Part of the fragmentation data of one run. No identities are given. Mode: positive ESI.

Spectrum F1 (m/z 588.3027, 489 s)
strong (>30%): 588.3030
medium (5-30%): 147.1004 103.0746 225.0442 359.0283 311.0989 301.1611 363.2008 407.2222 451.2457

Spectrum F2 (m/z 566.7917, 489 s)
strong (>30%): 566.7915
medium (5-30%): 103.0747 389.2140 433.2368 481.1706
weak (<5%): 311.1022 199.0923 147.1033 477.2675 225.0417

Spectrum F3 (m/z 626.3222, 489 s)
strong (>30%): 623.0332 626.3214
medium (5-30%): 624.0331 541.0074 478.9888 559.0228 542.0089 125.9925 560.0158 125.1370

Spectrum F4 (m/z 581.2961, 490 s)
strong (>30%): 581.2962
weak (<5%): 103.0748 225.0424 359.0278 357.0459 133.0849 341.0144 299.0625 219.0939 285.0064

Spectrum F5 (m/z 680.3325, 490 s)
strong (>30%): 299.0618 281.0512 300.0626
medium (5-30%): 301.0609 282.0521 103.0762 283.0486 184.0737
weak (<5%): 680.3285 133.0861

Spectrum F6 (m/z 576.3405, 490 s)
strong (>30%): 239.0956 103.0758 221.0844 207.0862
medium (5-30%): 147.1020 251.1127 240.0954 181.0712 574.7576 163.0602

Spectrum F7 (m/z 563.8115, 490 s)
strong (>30%): 103.0764 147.1012 225.0432 311.0956
medium (5-30%): 299.0664 481.1695 433.2435 147.0474 151.0865 173.0973

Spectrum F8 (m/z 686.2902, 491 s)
strong (>30%): 686.2906
medium (5-30%): 147.1008 684.3260 300.0575 103.0754 283.0477 397.2067 301.0602 302.0618
weak (<5%): 184.0770

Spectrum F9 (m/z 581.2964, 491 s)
strong (>30%): 581.2964
weak (<5%): 103.0759 189.0958 145.0684 191.0750 188.0283 202.0422 94.0668 98.9890 181.0705

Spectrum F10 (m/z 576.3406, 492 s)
strong (>30%): 574.7620 574.2608 239.0951 103.0756 251.1120
medium (5-30%): 163.0618 221.0859 207.0880 181.0718 240.0966

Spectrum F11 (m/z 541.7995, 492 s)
strong (>30%): 103.0760 225.0427 311.0988
medium (5-30%): 539.2768 147.0452 509.2540 299.0596 319.1755 149.0452 389.2159

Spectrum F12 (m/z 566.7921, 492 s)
strong (>30%): 566.7913 103.0771
medium (5-30%): 225.0477 371.0583 451.2458 191.0758 341.0182 359.0294 285.0121 407.2235

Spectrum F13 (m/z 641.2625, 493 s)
strong (>30%): 641.2628
medium (5-30%): 301.0590
weak (<5%): 302.0591 283.0475 300.0618 303.0616 282.0501 299.0641 103.0757 281.0509

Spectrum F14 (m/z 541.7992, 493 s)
strong (>30%): 539.2692 103.0762 540.2712 225.0447
medium (5-30%): 147.0470 207.0335 363.1999 538.2755 389.2115 147.1024

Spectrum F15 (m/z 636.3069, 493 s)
strong (>30%): 299.0624 281.0518 300.0629
medium (5-30%): 282.0526 301.0593 283.0489 103.0750 636.3057
weak (<5%): 297.1914 147.1017

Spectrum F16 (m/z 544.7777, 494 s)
strong (>30%): 544.7770
medium (5-30%): 103.0751 465.2337 225.0423 543.2711
weak (<5%): 281.0591 389.2183 226.0413 311.1030 482.1660

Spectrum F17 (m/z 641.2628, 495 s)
strong (>30%): 641.2629
medium (5-30%): 103.0769 147.1040 300.0627 451.2424
weak (<5%): 627.3470 225.0367 495.2715 284.0504 283.0466

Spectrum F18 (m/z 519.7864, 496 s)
strong (>30%): 103.0763 311.0962 225.0449 226.0415 147.0480
medium (5-30%): 319.1649 275.1533 299.0631 345.1875 465.2297

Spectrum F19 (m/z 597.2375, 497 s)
strong (>30%): 597.2368
medium (5-30%): 301.0601
weak (<5%): 103.0749 147.1030 299.0620 302.0604 595.3911 275.1451 595.4610 283.0527

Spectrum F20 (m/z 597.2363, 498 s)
strong (>30%): 597.2378
medium (5-30%): 103.0763 301.0597
weak (<5%): 275.1474 281.0489 284.0515 235.1586 345.1926 383.0621 199.0914

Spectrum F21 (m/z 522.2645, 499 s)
strong (>30%): 522.2624 147.1038
medium (5-30%): 520.2662 103.0750 225.0412 319.1843 227.0408 157.1000 191.0815 197.0544

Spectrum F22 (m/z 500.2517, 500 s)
strong (>30%): 500.2510
medium (5-30%): 172.0966 103.0767 319.1711 300.0618 225.0414 271.1131 312.0981 254.0953 281.0482

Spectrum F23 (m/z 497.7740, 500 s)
strong (>30%): 103.0758 172.0986 147.0485 345.1854 225.0447 268.1154 207.0303 275.1469 279.1442
medium (5-30%): 495.5609

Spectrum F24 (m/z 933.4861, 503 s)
strong (>30%): 933.4865
medium (5-30%): 103.0749
weak (<5%): 147.0988 929.5315 930.5270 931.5205 151.0823 252.1100 251.0652 281.2503

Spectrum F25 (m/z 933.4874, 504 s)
strong (>30%): 933.4871
medium (5-30%): 103.0752 147.1030 281.2509
weak (<5%): 104.0814 251.1104 930.5331 363.1987 105.0815 668.4990

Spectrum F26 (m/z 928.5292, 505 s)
strong (>30%): 147.1028 103.0756 251.1141 928.5259
medium (5-30%): 337.1809 295.1372 104.0787 207.0862 159.1020 191.1277

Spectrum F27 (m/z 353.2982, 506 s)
strong (>30%): 184.0736
medium (5-30%): 124.9999 185.0740 264.2670 148.0845 230.1417 265.2715 104.1102 86.0952 87.0998

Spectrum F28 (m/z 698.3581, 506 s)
strong (>30%): 698.3590 311.2581 103.0767
medium (5-30%): 147.1017 184.0732 164.0057 275.1455 641.3397 254.0985 559.5107

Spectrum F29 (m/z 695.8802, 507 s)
strong (>30%): 653.4458 103.0756 279.2635 164.0092 147.1017 319.1695 311.2583 181.0709 597.3091 225.0433

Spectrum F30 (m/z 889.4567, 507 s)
strong (>30%): 889.4585
weak (<5%): 103.0750 147.0479 886.5137 295.1414 147.1020 727.5624 133.0903 728.5611 173.0945

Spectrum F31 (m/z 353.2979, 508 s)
strong (>30%): 184.0734
medium (5-30%): 124.9997 264.2682 185.0782 230.1369 98.9824
weak (<5%): 86.0960 87.1006 184.0013 104.1050

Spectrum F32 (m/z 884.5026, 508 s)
strong (>30%): 147.1007 103.0753 884.5001 207.0870 251.1128
medium (5-30%): 191.1256 295.1423 251.0576 225.0435 882.9226

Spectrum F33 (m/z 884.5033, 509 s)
strong (>30%): 103.0757 147.1025 884.4989
medium (5-30%): 337.1848 191.0747 104.0771 207.0881 251.1161 882.4498 220.0844

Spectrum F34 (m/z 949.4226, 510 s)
strong (>30%): 949.4213
medium (5-30%): 103.0745 373.0692 147.1036 133.0834 894.4677 668.4971 189.0775 117.0957 147.0447

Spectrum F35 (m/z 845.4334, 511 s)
strong (>30%): 845.4326
medium (5-30%): 103.0747
weak (<5%): 147.0990 843.3893 668.4842 115.0746 133.0913 727.5690 760.4869 184.0725

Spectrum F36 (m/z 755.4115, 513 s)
strong (>30%): 184.0732 103.0748
medium (5-30%): 147.1014 151.0849 147.0478 173.0972 195.1116 251.0583 145.0673 299.0620

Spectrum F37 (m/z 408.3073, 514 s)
strong (>30%): 250.1785 94.0271
medium (5-30%): 266.1711 221.1737 108.0432 178.1180 206.1513 192.1349 137.0792 112.9972

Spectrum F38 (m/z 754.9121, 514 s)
strong (>30%): 184.0733 103.0761
medium (5-30%): 151.0847 147.1017 147.0480 299.0629 225.0407 133.0866 433.2350 751.8386

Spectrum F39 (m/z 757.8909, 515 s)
strong (>30%): 184.0731
medium (5-30%): 757.8904 103.0751 151.0847 185.0768 225.0425 147.1009
weak (<5%): 191.1277 147.0454 173.0985

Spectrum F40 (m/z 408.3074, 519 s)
strong (>30%): 250.1772
medium (5-30%): 221.1731 94.0270 178.1199 266.1722 251.1814 206.1505 164.1027 248.1595 150.0883

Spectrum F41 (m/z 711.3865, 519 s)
strong (>30%): 103.0756 184.0740 151.0849 147.1023 299.0593 147.0461
medium (5-30%): 173.0960 281.0492 300.0645 133.0851

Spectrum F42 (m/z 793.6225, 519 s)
strong (>30%): 250.1777 221.1746 266.1719
medium (5-30%): 222.1793 206.1513 178.1209 220.1660 362.3033 150.0889 164.1057

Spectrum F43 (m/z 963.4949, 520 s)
strong (>30%): 963.4925
medium (5-30%): 103.0752 147.0999 159.1045 891.9835 225.0444 360.8803 337.2664 104.0777 948.5806

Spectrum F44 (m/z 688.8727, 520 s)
strong (>30%): 103.0760 184.0737 147.1010 299.0639 151.0847
medium (5-30%): 195.1083 225.0423 173.0966 147.0457 325.0734

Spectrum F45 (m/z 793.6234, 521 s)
strong (>30%): 221.1748 250.1785 147.1010
medium (5-30%): 267.1751 266.1705 184.0721 362.3014 165.1112 179.1310 627.3681

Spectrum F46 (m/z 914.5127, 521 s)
strong (>30%): 914.5105 911.9714 103.0758 147.1010 225.0431 912.4752 911.4745 295.1038
medium (5-30%): 147.0455 912.9733

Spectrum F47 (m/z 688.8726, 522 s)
strong (>30%): 103.0760 184.0729 147.1029 151.0849 173.0969 299.0618 147.0470
medium (5-30%): 281.0513 345.1889 117.0897

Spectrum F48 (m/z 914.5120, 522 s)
strong (>30%): 911.9754 912.9722 103.0751 914.5093 147.1018 912.4738 911.4619 225.0431
medium (5-30%): 147.0489 295.1045

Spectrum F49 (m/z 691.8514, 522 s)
strong (>30%): 691.8510 103.0753 184.0729
medium (5-30%): 147.1022 299.0614 195.1104 151.0845 147.0478 191.1273 173.0975

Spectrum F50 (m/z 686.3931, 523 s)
strong (>30%): 103.0753 147.1012 184.0722 147.0483 299.0595
medium (5-30%): 684.3188 195.1094 495.2773 151.0826 148.0508

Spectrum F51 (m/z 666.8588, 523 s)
strong (>30%): 103.0759 299.0594
medium (5-30%): 281.0497 151.0832 147.1017 147.0473 173.0990 225.0426 210.1073 599.2139

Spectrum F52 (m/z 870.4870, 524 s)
strong (>30%): 870.4861 225.0426 103.0755 147.1017 867.9452 868.9458 868.4426 147.0473 867.4464
medium (5-30%): 313.1135

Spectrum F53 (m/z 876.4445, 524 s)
strong (>30%): 876.4440
medium (5-30%): 103.0758
weak (<5%): 225.0422 147.1022 874.4716 872.4868 238.0755 89.0579 226.0457 147.0477

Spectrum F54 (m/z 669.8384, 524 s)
strong (>30%): 669.8381
medium (5-30%): 103.0751 299.0598
weak (<5%): 173.0977 345.1873 451.2481 147.1000 147.0468 195.1104 151.0863

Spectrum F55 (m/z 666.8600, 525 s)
strong (>30%): 103.0758 299.0603 147.0474
medium (5-30%): 151.0845 173.0981 225.0431 147.1031 281.0514 145.0677 133.0856

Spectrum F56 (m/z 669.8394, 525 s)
strong (>30%): 669.8384
medium (5-30%): 103.0757 151.0848 147.1029 173.0987 299.0593
weak (<5%): 195.1124 237.0812 539.3035 129.0728

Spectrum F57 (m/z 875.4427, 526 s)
strong (>30%): 875.4402 103.0750
medium (5-30%): 147.1018 451.2437 184.0725 177.1097 133.0885 87.0478 237.0875 369.7951

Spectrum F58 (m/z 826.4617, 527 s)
strong (>30%): 147.1018 103.0751 826.4627 225.0425 295.1033 305.9803
medium (5-30%): 313.1149 147.0461 133.0870 226.0446

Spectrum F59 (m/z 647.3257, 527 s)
strong (>30%): 647.3243
medium (5-30%): 103.0751 147.1018
weak (<5%): 299.0601 151.0868 433.2396 195.1112 149.0467 641.3355 300.0617

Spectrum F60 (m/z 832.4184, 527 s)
strong (>30%): 832.4186
medium (5-30%): 103.0749 184.0734 830.4376
weak (<5%): 147.1020 829.4620 207.0333 828.4606 359.0357 151.0854

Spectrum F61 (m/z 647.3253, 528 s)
strong (>30%): 647.3256
medium (5-30%): 103.0748 147.1003 299.0599
weak (<5%): 149.0452 151.0848 147.0483 173.0987 451.2488 195.1111

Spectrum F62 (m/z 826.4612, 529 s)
strong (>30%): 823.9199 824.4177 823.4193 824.9232 305.9781
medium (5-30%): 103.0750 147.1017 225.0426 363.1970 299.0601

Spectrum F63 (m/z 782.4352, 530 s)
strong (>30%): 184.0734 103.0756 225.0428 782.4354 147.1019
medium (5-30%): 207.0323 295.1042 237.0797 147.0468 191.0732

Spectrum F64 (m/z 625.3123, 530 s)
strong (>30%): 622.0274 625.3112 623.0297
medium (5-30%): 540.0043 103.0755 477.9871
weak (<5%): 393.9688 541.0026 475.9935 455.9884

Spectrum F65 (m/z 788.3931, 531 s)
strong (>30%): 788.3936
medium (5-30%): 184.0730 103.0757 786.4053
weak (<5%): 786.7347 147.1032 149.0445 319.1708 275.1467 185.0780

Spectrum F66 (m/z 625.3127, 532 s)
strong (>30%): 622.0273 625.3112 623.0298
medium (5-30%): 540.0035 103.0756 477.9879
weak (<5%): 558.0156 541.0092 413.9745 331.9481

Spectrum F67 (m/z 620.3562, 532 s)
strong (>30%): 540.0050 477.9875 103.0754
medium (5-30%): 558.0168 455.9865 475.9911 393.9709 541.0086 415.9736 331.9539

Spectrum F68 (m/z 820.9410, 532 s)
strong (>30%): 103.0752 147.1017
medium (5-30%): 207.0854 359.0255 820.9409 133.0869 151.0829 225.0401 407.2228 759.3731

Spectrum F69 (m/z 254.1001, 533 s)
strong (>30%): 87.0441 172.0976 120.0784
medium (5-30%): 112.0759 173.0933 158.0255 158.0855 126.0816 101.0611 90.8834

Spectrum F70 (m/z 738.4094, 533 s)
strong (>30%): 103.0755 225.0426 738.4102 147.1019 295.1036 207.0321 147.0469 237.0791 191.0737
medium (5-30%): 226.0430

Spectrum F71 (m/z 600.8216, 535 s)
strong (>30%): 103.0763 299.0604
medium (5-30%): 147.0661 149.0459 147.1027 225.0445 151.0842 147.0477 300.0607 451.2508

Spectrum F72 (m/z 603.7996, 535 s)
strong (>30%): 603.7994
medium (5-30%): 103.0766 281.0519 299.0605
weak (<5%): 149.0443 556.1868 147.1021 555.1852 363.2016 477.2601

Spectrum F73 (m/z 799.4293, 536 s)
strong (>30%): 103.0758 355.0690 147.1007 357.0669
medium (5-30%): 356.0695 225.0433 407.2267 285.0078 117.0899 115.0759

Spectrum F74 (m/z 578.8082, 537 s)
strong (>30%): 103.0754 299.0620 149.0455 281.0497 300.0622
medium (5-30%): 147.1021 225.0408 145.0686 147.0475 189.0937

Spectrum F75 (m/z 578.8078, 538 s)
strong (>30%): 103.0756 299.0606
medium (5-30%): 167.0568 281.0505 147.1036 149.0444 319.1720 225.0435 207.0858 385.1139

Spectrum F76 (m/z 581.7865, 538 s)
strong (>30%): 581.7872
medium (5-30%): 103.0755 147.1009 149.0433
weak (<5%): 147.0663 299.0643 167.0572 104.0789 389.2153 345.1886

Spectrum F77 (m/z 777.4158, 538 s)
strong (>30%): 103.0750 147.1018 184.0731
medium (5-30%): 773.3472 309.2792 319.1700 777.4064 407.2229 251.1136 361.0324

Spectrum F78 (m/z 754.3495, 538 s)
strong (>30%): 355.0695 184.0729 103.0751 356.0697
medium (5-30%): 285.0111 147.1031 357.0675 752.5922 299.0596 266.9977

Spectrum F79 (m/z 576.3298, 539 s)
strong (>30%): 103.0752 299.0615 147.0486 225.0412
medium (5-30%): 147.1017 237.0789 555.1893 345.1867 104.0805 300.0622

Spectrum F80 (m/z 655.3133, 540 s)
strong (>30%): 655.3141
weak (<5%): 103.0751 207.0307 149.0445 227.0445 433.2402 319.1718 239.0818 209.0277 149.1052

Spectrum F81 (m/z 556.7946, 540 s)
strong (>30%): 103.0756 299.0593 345.1900 147.0454
medium (5-30%): 149.0471 300.0587 104.0803 225.0442 275.1508 227.0378

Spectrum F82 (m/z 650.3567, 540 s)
strong (>30%): 103.0749 225.0433 237.0805 147.1016 251.1093 226.0427 207.0288 295.1031
medium (5-30%): 163.0620 207.0881

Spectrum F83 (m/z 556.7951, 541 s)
strong (>30%): 103.0749 299.0617
medium (5-30%): 167.0562 389.2129 281.0497 481.1670 553.2823 300.0620 149.0445 555.1940

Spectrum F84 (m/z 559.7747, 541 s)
strong (>30%): 559.7744
medium (5-30%): 103.0759 149.0474 147.0667
weak (<5%): 207.0872 225.0495 281.0608 299.0594 237.0777 189.0955

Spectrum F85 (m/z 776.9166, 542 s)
strong (>30%): 103.0753 184.0728
medium (5-30%): 147.1013 151.0835 309.2773 359.0261 451.2494 117.0898 363.1976 133.0859

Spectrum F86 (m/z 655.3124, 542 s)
strong (>30%): 655.3113
medium (5-30%): 225.0444 103.0759 301.1628 160.0926 191.0718 495.2722 451.2510 407.2246 639.5712

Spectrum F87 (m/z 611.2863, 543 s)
strong (>30%): 611.2872
weak (<5%): 210.1041 103.0757 225.0440 184.8912 239.0738 363.1956 347.1821 345.1882 254.0983

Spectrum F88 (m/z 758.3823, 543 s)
strong (>30%): 184.0741 758.3819
medium (5-30%): 103.0743 185.0781
weak (<5%): 575.5011 147.0999 207.9999 86.0969 271.1105 149.0482

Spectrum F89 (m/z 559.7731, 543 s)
strong (>30%): 559.7719
medium (5-30%): 103.0756 189.0923 558.2676 556.4274 147.0649 363.1946 301.1614 98.0711 149.0461

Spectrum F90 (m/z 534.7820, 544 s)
strong (>30%): 103.0760 149.0463 299.0595
medium (5-30%): 147.1016 319.1716 345.1877 167.0551 275.1457 225.0420 509.2542

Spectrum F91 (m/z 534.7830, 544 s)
strong (>30%): 103.0755 149.0442 299.0619
medium (5-30%): 147.1003 509.2588 385.1161 104.0810 237.0778 254.0984 345.1890

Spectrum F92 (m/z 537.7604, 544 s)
strong (>30%): 537.7610
medium (5-30%): 103.0752 299.0592 133.0746 319.1711 149.0443 297.0518 167.0575
weak (<5%): 147.0464 535.3218

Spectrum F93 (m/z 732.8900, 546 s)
strong (>30%): 184.0737 103.0759 549.4846
medium (5-30%): 319.1727 147.1022 550.5508 148.1064 207.0871 589.5172 363.2019

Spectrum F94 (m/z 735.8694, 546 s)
strong (>30%): 735.8698
medium (5-30%): 184.0738 103.0754 549.4866 147.0999 550.4904 361.2739 185.0743 309.2768 313.2663

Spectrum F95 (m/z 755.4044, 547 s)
strong (>30%): 184.0737
medium (5-30%): 103.0755 309.2799 319.1743 359.0293 207.9989 237.0794 451.2518 363.1977 147.1022

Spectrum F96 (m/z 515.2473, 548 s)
strong (>30%): 515.2472
medium (5-30%): 103.0753 149.0452 512.4015 299.0562 281.0543 385.1157 283.0383 300.0615 212.0570

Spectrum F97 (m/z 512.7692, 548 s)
strong (>30%): 103.0750 172.0987 299.0568 282.2796 281.0519 147.0643 479.1919 268.1096 254.1008 469.3814

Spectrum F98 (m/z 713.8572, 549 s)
strong (>30%): 713.8563
medium (5-30%): 184.0736 103.0754 147.1014
weak (<5%): 407.2199 86.0997 319.1717 711.4262 147.0519 208.0659

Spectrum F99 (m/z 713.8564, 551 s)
strong (>30%): 713.8546
medium (5-30%): 184.0733 103.0746
weak (<5%): 207.0857 337.2700 104.0782 225.0437 359.0314 363.1977 711.4252

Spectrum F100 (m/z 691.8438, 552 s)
strong (>30%): 691.8431
medium (5-30%): 184.0730 103.0759 510.4873 528.4960 147.1008
weak (<5%): 275.1453 511.4911 495.2737 185.0781

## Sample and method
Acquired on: maXis
Study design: Background analysis of catchall buccal swabs, run without human sample material, to characterise chemical background from the swab itself. Swab extracts and zero-volume injections were analysed by positive-mode LC-MS/MS.
Method: C18 reversed phase, positive mode, LC-MS/MS, maXis Impact
Run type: blank
Project: Swab background analysis of catchall buccal swabs
Keywords: Swab background
Accession: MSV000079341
